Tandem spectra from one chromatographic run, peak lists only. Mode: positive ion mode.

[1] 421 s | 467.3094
peak 107.969 / 18
peak 149.132 / 17
peak 235.034 / 17
peak 262.922 / 17
peak 311.191 / 16
peak 339.178 / 19
peak 349.280 / 17
peak 360.101 / 16
peak 441.837 / 17
peak 448.189 / 23
peak 449.302 / 100
peak 450.306 / 39
peak 451.311 / 19
peak 465.298 / 20

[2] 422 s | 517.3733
peak 107.964 / 21
peak 121.102 / 14
peak 158.967 / 14
peak 229.017 / 15
peak 289.152 / 17
peak 291.176 / 18
peak 291.264 / 17
peak 311.146 / 17
peak 318.881 / 23
peak 355.272 / 15
peak 375.227 / 17
peak 384.212 / 14
peak 435.298 / 14
peak 517.373 / 100

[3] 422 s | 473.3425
peak 133.107 / 9
peak 137.134 / 11
peak 209.055 / 9
peak 220.901 / 11
peak 226.961 / 11
peak 249.159 / 10
peak 269.141 / 13
peak 311.093 / 10
peak 329.130 / 11
peak 406.247 / 9
peak 407.312 / 17
peak 467.014 / 11
peak 471.347 / 11
peak 473.346 / 100

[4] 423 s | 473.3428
peak 123.079 / 11
peak 125.094 / 13
peak 131.989 / 11
peak 179.140 / 13
peak 200.954 / 14
peak 206.153 / 12
peak 214.071 / 11
peak 236.155 / 11
peak 271.169 / 12
peak 369.129 / 13
peak 406.239 / 13
peak 440.866 / 13
peak 471.251 / 12
peak 473.342 / 100

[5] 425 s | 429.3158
peak 129.103 / 70
peak 145.096 / 70
peak 149.095 / 63
peak 150.120 / 67
peak 158.107 / 65
peak 158.968 / 81
peak 220.940 / 67
peak 222.110 / 65
peak 226.986 / 85
peak 255.120 / 73
peak 259.211 / 100
peak 315.115 / 70
peak 331.148 / 65
peak 423.099 / 65

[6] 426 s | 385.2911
peak 162.941 / 14
peak 220.898 / 15
peak 234.915 / 9
peak 241.043 / 15
peak 256.903 / 14
peak 270.900 / 9
peak 272.160 / 17
peak 289.104 / 11
peak 313.203 / 12
peak 317.149 / 13
peak 317.203 / 9
peak 324.317 / 9
peak 325.375 / 13
peak 385.291 / 100

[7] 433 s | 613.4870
peak 158.969 / 25
peak 233.134 / 16
peak 237.135 / 14
peak 261.156 / 13
peak 278.151 / 18
peak 318.238 / 100
peak 319.249 / 24
peak 320.261 / 16
peak 322.282 / 15
peak 325.211 / 15
peak 401.245 / 15
peak 533.304 / 15
peak 575.175 / 14
peak 611.306 / 17

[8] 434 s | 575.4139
peak 137.092 / 15
peak 220.100 / 15
peak 283.152 / 18
peak 291.131 / 15
peak 305.112 / 15
peak 306.128 / 15
peak 311.244 / 13
peak 340.877 / 14
peak 379.394 / 14
peak 389.170 / 15
peak 401.153 / 16
peak 412.832 / 15
peak 533.336 / 17
peak 575.409 / 100

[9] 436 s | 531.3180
peak 191.157 / 24
peak 191.939 / 29
peak 219.153 / 24
peak 262.913 / 21
peak 292.232 / 22
peak 309.211 / 34
peak 325.030 / 25
peak 352.198 / 22
peak 408.892 / 23
peak 465.046 / 25
peak 474.354 / 26
peak 495.344 / 100
peak 496.351 / 40
peak 529.304 / 25

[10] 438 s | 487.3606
peak 161.137 / 9
peak 173.072 / 10
peak 196.081 / 9
peak 200.955 / 8
peak 202.061 / 8
peak 254.144 / 9
peak 267.104 / 9
peak 315.104 / 9
peak 381.179 / 9
peak 427.308 / 9
peak 447.157 / 10
peak 447.283 / 10
peak 471.281 / 8
peak 487.359 / 100

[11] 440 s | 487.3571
peak 121.100 / 12
peak 197.133 / 12
peak 310.920 / 15
peak 323.220 / 13
peak 328.152 / 12
peak 336.927 / 17
peak 367.193 / 13
peak 368.892 / 13
peak 385.039 / 15
peak 385.191 / 12
peak 387.249 / 14
peak 402.174 / 12
peak 475.429 / 16
peak 487.356 / 100

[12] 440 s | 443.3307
peak 106.949 / 23
peak 137.057 / 17
peak 163.143 / 18
peak 189.085 / 16
peak 211.071 / 16
peak 223.101 / 18
peak 230.117 / 26
peak 233.119 / 17
peak 246.871 / 17
peak 350.296 / 16
peak 359.213 / 17
peak 385.152 / 15
peak 406.263 / 16
peak 443.331 / 100

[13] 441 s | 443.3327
peak 123.042 / 15
peak 159.082 / 19
peak 173.080 / 17
peak 191.149 / 17
peak 203.022 / 16
peak 305.162 / 19
peak 315.185 / 19
peak 323.232 / 19
peak 331.116 / 20
peak 332.094 / 19
peak 344.894 / 22
peak 367.862 / 17
peak 423.222 / 21
peak 443.337 / 100

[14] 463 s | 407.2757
peak 107.007 / 13
peak 149.027 / 17
peak 167.100 / 13
peak 186.927 / 13
peak 238.098 / 15
peak 273.185 / 13
peak 295.145 / 23
peak 296.155 / 28
peak 299.190 / 13
peak 303.214 / 14
peak 305.262 / 13
peak 326.676 / 11
peak 349.194 / 12
peak 407.281 / 100

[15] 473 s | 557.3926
peak 158.964 / 19
peak 181.083 / 14
peak 197.972 / 15
peak 200.943 / 14
peak 256.058 / 18
peak 288.922 / 18
peak 291.142 / 22
peak 349.211 / 17
peak 392.685 / 17
peak 407.292 / 15
peak 525.355 / 15
peak 525.389 / 19
peak 527.384 / 26
peak 557.392 / 100

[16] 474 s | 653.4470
peak 194.122 / 12
peak 219.169 / 11
peak 226.951 / 9
peak 243.982 / 17
peak 319.856 / 9
peak 349.213 / 100
peak 350.220 / 40
peak 351.218 / 9
peak 453.181 / 10
peak 469.151 / 12
peak 536.795 / 11
peak 548.179 / 11
peak 581.358 / 12
peak 650.890 / 13

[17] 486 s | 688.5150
peak 158.963 / 21
peak 194.928 / 19
peak 226.952 / 45
peak 278.905 / 19
peak 347.911 / 38
peak 357.186 / 18
peak 362.919 / 19
peak 381.198 / 20
peak 469.338 / 19
peak 524.055 / 18
peak 542.456 / 100
peak 543.474 / 37
peak 544.443 / 20
peak 688.513 / 86

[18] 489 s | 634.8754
peak 226.950 / 86
peak 262.923 / 23
peak 275.159 / 23
peak 294.937 / 45
peak 338.032 / 19
peak 369.287 / 16
peak 393.081 / 20
peak 401.210 / 16
peak 469.115 / 17
peak 481.179 / 15
peak 525.186 / 34
peak 555.846 / 16
peak 581.245 / 100
peak 582.250 / 22

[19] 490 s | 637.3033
peak 226.952 / 11
peak 239.041 / 9
peak 337.020 / 14
peak 393.085 / 22
peak 395.086 / 5
peak 469.114 / 5
peak 525.185 / 17
peak 526.188 / 12
peak 552.280 / 7
peak 553.294 / 5
peak 581.243 / 100
peak 582.249 / 45
peak 583.256 / 16
peak 637.308 / 43

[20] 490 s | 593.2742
peak 153.125 / 8
peak 217.935 / 9
peak 288.922 / 10
peak 323.010 / 9
peak 341.168 / 10
peak 341.197 / 8
peak 367.082 / 9
peak 412.073 / 9
peak 418.123 / 9
peak 533.251 / 20
peak 549.181 / 10
peak 549.428 / 8
peak 585.309 / 9
peak 593.278 / 100

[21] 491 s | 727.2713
peak 226.952 / 11
peak 262.925 / 12
peak 285.929 / 16
peak 288.922 / 11
peak 474.224 / 12
peak 567.141 / 14
peak 634.597 / 12
peak 659.287 / 100
peak 659.359 / 11
peak 660.288 / 65
peak 660.383 / 13
peak 661.298 / 15
peak 678.310 / 12
peak 727.260 / 18

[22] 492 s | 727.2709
peak 135.001 / 15
peak 200.957 / 13
peak 233.928 / 14
peak 327.137 / 14
peak 363.224 / 14
peak 399.211 / 13
peak 404.910 / 13
peak 474.767 / 18
peak 539.093 / 13
peak 658.273 / 13
peak 659.289 / 100
peak 660.297 / 29
peak 661.336 / 15
peak 662.287 / 14

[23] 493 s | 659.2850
peak 165.960 / 14
peak 247.949 / 16
peak 341.197 / 10
peak 359.215 / 13
peak 394.292 / 13
peak 400.266 / 16
peak 411.254 / 11
peak 464.794 / 15
peak 487.232 / 15
peak 519.312 / 13
peak 547.867 / 13
peak 642.342 / 12
peak 656.391 / 12
peak 659.289 / 100

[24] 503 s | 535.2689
peak 107.966 / 12
peak 159.972 / 9
peak 173.014 / 11
peak 223.107 / 11
peak 262.918 / 9
peak 293.165 / 11
peak 372.886 / 8
peak 422.812 / 11
peak 433.237 / 8
peak 435.780 / 16
peak 436.249 / 10
peak 440.232 / 9
peak 520.236 / 10
peak 535.271 / 100

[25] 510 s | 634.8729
peak 123.048 / 14
peak 158.960 / 33
peak 186.093 / 13
peak 226.950 / 100
peak 277.142 / 14
peak 294.950 / 13
peak 323.146 / 14
peak 325.253 / 15
peak 353.919 / 15
peak 362.935 / 13
peak 367.274 / 13
peak 511.841 / 15
peak 631.447 / 27
peak 633.269 / 14

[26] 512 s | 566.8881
peak 158.963 / 44
peak 163.080 / 17
peak 226.948 / 100
peak 227.952 / 15
peak 269.144 / 16
peak 279.894 / 19
peak 281.297 / 17
peak 284.219 / 13
peak 293.132 / 16
peak 344.322 / 16
peak 358.298 / 17
peak 364.875 / 14
peak 373.237 / 15
peak 381.296 / 17

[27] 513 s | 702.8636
peak 122.949 / 18
peak 158.964 / 14
peak 226.951 / 100
peak 281.180 / 14
peak 294.932 / 28
peak 347.071 / 14
peak 362.926 / 60
peak 366.900 / 15
peak 373.914 / 14
peak 422.918 / 14
peak 426.285 / 14
peak 506.237 / 18
peak 556.476 / 17
peak 564.334 / 15

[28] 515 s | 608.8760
peak 192.100 / 11
peak 200.952 / 100
peak 226.954 / 13
peak 255.899 / 12
peak 310.928 / 18
peak 336.930 / 11
peak 363.891 / 11
peak 383.203 / 10
peak 408.896 / 12
peak 447.907 / 11
peak 498.214 / 11
peak 544.188 / 10
peak 605.426 / 12
peak 606.896 / 15

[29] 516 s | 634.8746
peak 135.119 / 16
peak 158.960 / 67
peak 226.950 / 100
peak 227.952 / 13
peak 228.969 / 17
peak 279.118 / 18
peak 294.935 / 25
peak 297.290 / 17
peak 347.304 / 15
peak 362.923 / 12
peak 552.343 / 16
peak 568.274 / 20
peak 579.248 / 17
peak 582.423 / 11

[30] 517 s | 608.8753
peak 200.952 / 100
peak 226.956 / 17
peak 249.153 / 28
peak 249.185 / 15
peak 252.871 / 12
peak 270.874 / 12
peak 320.889 / 12
peak 333.252 / 17
peak 336.917 / 13
peak 374.926 / 10
peak 404.910 / 12
peak 411.193 / 9
peak 460.901 / 13
peak 561.260 / 14

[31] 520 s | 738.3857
peak 158.962 / 8
peak 230.109 / 8
peak 242.932 / 9
peak 243.948 / 9
peak 265.961 / 14
peak 362.929 / 9
peak 374.230 / 10
peak 378.922 / 8
peak 379.915 / 8
peak 430.914 / 11
peak 434.871 / 11
peak 503.149 / 10
peak 724.814 / 8
peak 738.391 / 100

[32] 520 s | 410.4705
peak 121.102 / 16
peak 159.072 / 12
peak 161.127 / 9
peak 187.148 / 17
peak 193.122 / 12
peak 200.941 / 11
peak 225.149 / 12
peak 242.278 / 11
peak 250.185 / 20
peak 271.334 / 9
peak 286.182 / 9
peak 407.256 / 10
peak 410.470 / 100

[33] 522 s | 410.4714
peak 107.083 / 14
peak 242.291 / 13
peak 243.291 / 10
peak 282.179 / 9
peak 305.231 / 16
peak 341.241 / 11
peak 410.469 / 100

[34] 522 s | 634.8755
peak 90.976 / 12
peak 151.075 / 12
peak 158.963 / 26
peak 159.967 / 13
peak 226.951 / 100
peak 230.982 / 12
peak 277.176 / 11
peak 307.146 / 14
peak 320.910 / 13
peak 352.909 / 14
peak 362.925 / 23
peak 364.921 / 12
peak 430.924 / 12
peak 431.346 / 13

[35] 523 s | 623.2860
peak 200.950 / 100
peak 209.075 / 16
peak 216.927 / 15
peak 226.954 / 29
peak 285.929 / 14
peak 299.920 / 15
peak 336.930 / 16
peak 420.888 / 14
peak 431.714 / 17
peak 508.160 / 15
peak 620.403 / 30
peak 620.441 / 14
peak 620.910 / 14
peak 621.440 / 16

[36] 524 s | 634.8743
peak 158.963 / 18
peak 226.951 / 100
peak 227.945 / 23
peak 294.936 / 32
peak 362.926 / 62
peak 364.932 / 18
peak 366.215 / 17
peak 381.938 / 20
peak 382.292 / 20
peak 430.867 / 18
peak 430.914 / 68
peak 431.922 / 44
peak 437.186 / 18
peak 498.891 / 17

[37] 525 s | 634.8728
peak 158.961 / 39
peak 226.948 / 100
peak 227.963 / 11
peak 233.073 / 10
peak 249.130 / 13
peak 294.941 / 12
peak 310.920 / 10
peak 336.923 / 14
peak 349.219 / 14
peak 370.288 / 11
peak 375.943 / 13
peak 448.365 / 10
peak 584.854 / 14
peak 598.895 / 16

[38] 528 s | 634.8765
peak 158.964 / 22
peak 226.877 / 9
peak 226.950 / 100
peak 227.953 / 16
peak 228.953 / 17
peak 275.159 / 12
peak 277.183 / 9
peak 288.918 / 9
peak 289.910 / 9
peak 294.941 / 11
peak 320.867 / 9
peak 359.878 / 8
peak 362.863 / 10
peak 365.099 / 12

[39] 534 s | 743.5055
peak 176.974 / 19
peak 200.952 / 99
peak 226.953 / 50
peak 294.945 / 18
peak 336.922 / 100
peak 357.123 / 18
peak 369.325 / 20
peak 385.236 / 17
peak 404.916 / 23
peak 429.310 / 19
peak 433.038 / 20
peak 572.961 / 20
peak 740.905 / 18
peak 743.508 / 71

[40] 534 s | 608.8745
peak 135.008 / 11
peak 164.923 / 11
peak 198.948 / 8
peak 200.952 / 100
peak 226.946 / 18
peak 251.029 / 10
peak 265.957 / 9
peak 270.979 / 10
peak 336.927 / 28
peak 336.993 / 9
peak 378.901 / 9
peak 453.789 / 9
peak 575.317 / 11
peak 607.299 / 9

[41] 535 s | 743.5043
peak 155.143 / 19
peak 198.956 / 20
peak 200.950 / 47
peak 217.078 / 17
peak 226.950 / 34
peak 227.162 / 18
peak 268.946 / 18
peak 310.917 / 18
peak 334.251 / 21
peak 336.925 / 100
peak 404.923 / 42
peak 424.852 / 17
peak 462.320 / 23
peak 743.500 / 50

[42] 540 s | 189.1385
peak 93.068 / 16
peak 106.908 / 19
peak 134.075 / 17
peak 134.094 / 100
peak 134.117 / 15
peak 135.093 / 18
peak 148.114 / 20
peak 149.120 / 30
peak 150.127 / 5
peak 160.112 / 19
peak 161.114 / 16
peak 173.100 / 5
peak 187.125 / 17

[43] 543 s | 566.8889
peak 158.963 / 22
peak 174.962 / 4
peak 195.137 / 5
peak 200.957 / 4
peak 226.952 / 100
peak 227.959 / 10
peak 228.950 / 5
peak 294.909 / 6
peak 305.206 / 5
peak 323.221 / 4
peak 366.909 / 4
peak 382.825 / 4
peak 472.284 / 5
peak 514.388 / 4

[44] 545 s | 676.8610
peak 158.964 / 17
peak 200.952 / 100
peak 226.950 / 16
peak 268.942 / 17
peak 281.938 / 22
peak 336.926 / 43
peak 337.925 / 21
peak 402.881 / 18
peak 404.920 / 16
peak 430.908 / 21
peak 516.814 / 17
peak 566.798 / 16
peak 651.852 / 20
peak 673.481 / 15

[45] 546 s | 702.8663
peak 158.962 / 34
peak 200.956 / 20
peak 226.950 / 100
peak 228.957 / 21
peak 294.947 / 25
peak 362.846 / 13
peak 362.924 / 77
peak 364.923 / 15
peak 430.918 / 12
peak 431.925 / 22
peak 498.887 / 13
peak 562.404 / 18
peak 573.355 / 15
peak 574.857 / 14

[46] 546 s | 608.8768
peak 200.949 / 100
peak 201.951 / 14
peak 226.952 / 26
peak 238.122 / 17
peak 243.949 / 20
peak 303.196 / 14
peak 320.877 / 20
peak 323.750 / 19
peak 323.839 / 15
peak 336.927 / 13
peak 378.912 / 19
peak 378.939 / 15
peak 404.910 / 17
peak 547.272 / 13

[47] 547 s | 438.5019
peak 174.081 / 8
peak 174.959 / 7
peak 177.164 / 11
peak 185.894 / 11
peak 214.250 / 10
peak 236.923 / 8
peak 243.946 / 7
peak 261.139 / 6
peak 267.090 / 6
peak 318.067 / 7
peak 369.186 / 7
peak 395.294 / 8
peak 406.411 / 6
peak 438.500 / 100

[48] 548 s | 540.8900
peak 184.979 / 11
peak 200.952 / 100
peak 201.952 / 10
peak 226.948 / 25
peak 243.944 / 12
peak 253.137 / 10
peak 265.967 / 11
peak 268.929 / 10
peak 291.165 / 11
peak 306.867 / 14
peak 312.974 / 14
peak 318.278 / 11
peak 354.410 / 11
peak 539.365 / 15

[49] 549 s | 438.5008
peak 123.042 / 10
peak 173.082 / 17
peak 174.087 / 8
peak 177.905 / 7
peak 214.247 / 6
peak 242.284 / 21
peak 243.060 / 8
peak 252.884 / 9
peak 314.318 / 7
peak 373.173 / 6
peak 376.181 / 6
peak 379.167 / 5
peak 419.212 / 6
peak 438.507 / 100

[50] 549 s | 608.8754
peak 174.950 / 9
peak 200.952 / 100
peak 226.951 / 17
peak 268.931 / 11
peak 336.928 / 36
peak 337.930 / 10
peak 362.925 / 9
peak 379.912 / 10
peak 417.181 / 8
peak 476.874 / 8
peak 492.423 / 11
peak 531.360 / 8
peak 565.150 / 8
peak 606.379 / 8

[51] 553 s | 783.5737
peak 200.952 / 3
peak 242.917 / 5
peak 311.925 / 5
peak 364.916 / 3
peak 375.940 / 4
peak 382.665 / 3
peak 392.676 / 3
peak 393.297 / 100
peak 394.301 / 37
peak 394.413 / 4
peak 413.265 / 53
peak 414.270 / 25
peak 415.264 / 8
peak 704.842 / 4

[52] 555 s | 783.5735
peak 226.955 / 11
peak 242.924 / 17
peak 288.930 / 11
peak 340.897 / 11
peak 378.916 / 18
peak 393.296 / 100
peak 394.299 / 19
peak 409.284 / 13
peak 413.057 / 10
peak 413.261 / 39
peak 414.267 / 23
peak 424.911 / 10
peak 446.902 / 10
peak 531.258 / 10

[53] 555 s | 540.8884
peak 158.960 / 9
peak 197.971 / 23
peak 200.949 / 100
peak 201.956 / 8
peak 202.955 / 16
peak 226.947 / 22
peak 295.137 / 10
peak 336.929 / 8
peak 337.075 / 7
peak 367.176 / 8
peak 398.135 / 8
peak 433.280 / 8
peak 519.280 / 9
peak 539.362 / 7

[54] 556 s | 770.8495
peak 150.123 / 32
peak 158.965 / 15
peak 159.969 / 16
peak 200.949 / 16
peak 217.918 / 19
peak 226.949 / 100
peak 294.938 / 33
peak 357.172 / 17
peak 362.924 / 66
peak 388.135 / 17
peak 430.915 / 73
peak 434.908 / 14
peak 498.899 / 15
peak 768.525 / 16

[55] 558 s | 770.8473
peak 150.130 / 11
peak 158.966 / 12
peak 174.952 / 11
peak 226.951 / 100
peak 294.939 / 18
peak 362.930 / 52
peak 363.931 / 11
peak 413.264 / 9
peak 430.919 / 33
peak 431.902 / 9
peak 498.920 / 11
peak 566.897 / 8
peak 571.850 / 9
peak 600.990 / 8

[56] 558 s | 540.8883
peak 129.990 / 10
peak 132.979 / 9
peak 135.002 / 8
peak 158.967 / 14
peak 200.954 / 100
peak 202.966 / 10
peak 203.977 / 12
peak 243.942 / 12
peak 284.283 / 9
peak 307.109 / 7
peak 315.215 / 8
peak 403.011 / 7
peak 497.310 / 11
peak 539.328 / 11

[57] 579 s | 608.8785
peak 89.088 / 10
peak 106.968 / 15
peak 158.963 / 17
peak 200.951 / 100
peak 226.947 / 23
peak 235.132 / 10
peak 265.960 / 18
peak 268.972 / 11
peak 336.926 / 26
peak 337.857 / 9
peak 362.924 / 10
peak 379.926 / 11
peak 385.173 / 11
peak 456.843 / 11

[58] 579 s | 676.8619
peak 200.953 / 100
peak 201.950 / 10
peak 226.949 / 36
peak 228.945 / 10
peak 265.967 / 11
peak 336.928 / 48
peak 337.928 / 11
peak 363.933 / 10
peak 389.273 / 9
peak 404.919 / 14
peak 430.896 / 10
peak 447.916 / 16
peak 477.181 / 9
peak 608.897 / 9

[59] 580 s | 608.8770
peak 130.990 / 7
peak 158.962 / 8
peak 200.953 / 100
peak 201.949 / 10
peak 226.947 / 32
peak 243.976 / 10
peak 270.991 / 8
peak 336.923 / 24
peak 362.925 / 8
peak 363.270 / 7
peak 379.908 / 7
peak 404.770 / 8
peak 418.222 / 9
peak 606.412 / 15

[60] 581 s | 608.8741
peak 131.918 / 7
peak 135.003 / 8
peak 158.960 / 7
peak 200.951 / 100
peak 201.948 / 7
peak 202.955 / 8
peak 226.949 / 13
peak 268.941 / 10
peak 270.962 / 7
peak 310.932 / 16
peak 336.923 / 13
peak 348.889 / 9
peak 362.929 / 8
peak 405.818 / 7

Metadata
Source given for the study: Scleractinia
MS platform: maXis
Preparation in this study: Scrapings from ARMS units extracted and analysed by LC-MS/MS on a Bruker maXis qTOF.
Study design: Scrapings from autonomous reef monitoring structures (ARMS) deployed around Papua New Guinea along a known pH gradient were profiled by LC-MS. The study aims to relate the metabolomes of the reef communities to the pH gradient.
Material: ARMS unit scrapings
Setting: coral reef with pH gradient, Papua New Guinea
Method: maXis qTOF LC-MS
Project: Papua New Guinea pH gradient ARMS
Repository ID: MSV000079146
